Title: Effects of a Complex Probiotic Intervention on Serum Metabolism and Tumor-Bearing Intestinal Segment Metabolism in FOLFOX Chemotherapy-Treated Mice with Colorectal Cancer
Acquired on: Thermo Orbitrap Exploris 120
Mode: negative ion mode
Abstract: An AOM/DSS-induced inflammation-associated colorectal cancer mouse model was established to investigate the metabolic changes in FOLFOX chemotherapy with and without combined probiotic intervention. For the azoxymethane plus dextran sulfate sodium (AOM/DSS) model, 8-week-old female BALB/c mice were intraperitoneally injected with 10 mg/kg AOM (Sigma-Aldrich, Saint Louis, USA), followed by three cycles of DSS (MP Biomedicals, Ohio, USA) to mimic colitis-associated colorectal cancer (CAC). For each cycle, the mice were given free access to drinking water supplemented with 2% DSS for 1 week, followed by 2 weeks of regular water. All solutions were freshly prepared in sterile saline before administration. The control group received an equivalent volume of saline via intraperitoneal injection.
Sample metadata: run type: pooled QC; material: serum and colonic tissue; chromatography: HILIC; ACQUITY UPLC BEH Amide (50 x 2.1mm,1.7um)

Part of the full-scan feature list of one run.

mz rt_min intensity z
94.980 0.18 3.6e6 -
98.949 0.21 6.0e7 -
226.993 0.21 3.4e7 1
649.122 0.21 2.1e7 1
100.946 0.21 1.9e7 -
489.275 0.21 8.1e6 1
666.057 0.21 5.4e6 1
183.004 0.21 3.8e6 -
465.302 0.22 2.9e8 1
265.147 0.22 1.0e8 1
293.178 0.22 4.9e7 1
463.286 0.22 2.5e7 1
188.985 0.22 2.4e7 1
201.022 0.22 1.2e7 1
337.204 0.22 7.1e6 1
203.001 0.22 5.0e6 -
337.037 0.22 4.7e6 1
473.280 0.22 3.9e6 -
381.230 0.22 3.7e6 -
215.001 0.22 3.6e6 -
321.209 0.22 3.2e6 -
117.020 0.22 3.1e6 -
477.302 0.22 3.1e6 -
479.317 0.22 2.8e6 -
421.224 0.22 2.5e6 -
547.305 0.22 2.4e6 -
325.183 0.23 1.8e8 1
339.198 0.23 1.3e8 1
172.991 0.23 6.5e7 1
187.041 0.23 5.7e7 1
187.006 0.23 4.4e7 1
309.173 0.23 2.0e7 1
186.045 0.23 1.5e7 -
321.042 0.23 1.2e7 -
353.199 0.23 1.0e7 1
397.224 0.23 6.1e6 -
349.001 0.23 5.6e6 1
481.297 0.23 5.0e6 -
351.016 0.23 4.7e6 -
333.006 0.23 3.1e6 -
363.016 0.23 2.5e6 -
250.144 0.23 2.3e6 -
135.970 0.23 2.2e6 -
311.167 0.24 1.5e8 1
297.152 0.24 5.2e7 1
394.077 0.24 1.7e7 -
126.904 0.24 2.4e6 -
441.250 0.24 2.3e6 -
239.058 0.25 4.8e8 -
223.027 0.25 4.1e8 -
313.077 0.25 3.7e8 1
165.040 0.25 3.0e8 1
297.046 0.25 7.4e7 -
240.058 0.25 6.6e7 1
224.026 0.25 5.6e7 1
212.001 0.25 5.0e7 1
149.009 0.25 4.9e7 -
241.055 0.25 4.7e7 -
820.183 0.25 4.6e7 1
746.165 0.25 4.5e7 1
225.024 0.25 3.9e7 -
894.202 0.25 3.2e7 1
672.146 0.25 2.9e7 1
166.040 0.25 2.9e7 1
119.976 0.25 2.5e7 -
112.985 0.25 2.0e7 -
225.061 0.25 1.9e7 -
968.220 0.25 1.6e7 1
298.045 0.25 1.5e7 -
1042.239 0.25 1.1e7 1
299.042 0.25 8.5e6 -
303.051 0.25 6.9e6 -
150.008 0.25 5.4e6 -
315.057 0.25 4.1e6 -
473.304 0.25 4.1e6 -
719.145 0.25 3.8e6 -
645.127 0.25 3.8e6 1
721.144 0.25 3.8e6 -
151.006 0.25 3.8e6 -
387.095 0.25 3.6e6 -
375.022 0.25 3.5e6 -
720.146 0.25 3.2e6 -
795.163 0.25 3.1e6 -
793.164 0.25 3.1e6 -
431.031 0.25 3.1e6 -
794.165 0.25 2.9e6 -
357.012 0.25 2.6e6 -
74.990 0.25 2.5e6 -
574.449 0.25 2.3e6 -
521.292 0.25 2.3e6 -
91.022 0.26 2.2e7 -
373.043 0.26 1.5e7 1
299.025 0.26 1.2e7 -
677.533 0.26 1.1e7 1
675.518 0.26 1.0e7 -
598.128 0.26 8.9e6 -
447.062 0.26 8.2e6 1
146.965 0.26 8.0e6 -
371.064 0.26 7.0e6 1
651.518 0.26 6.2e6 -
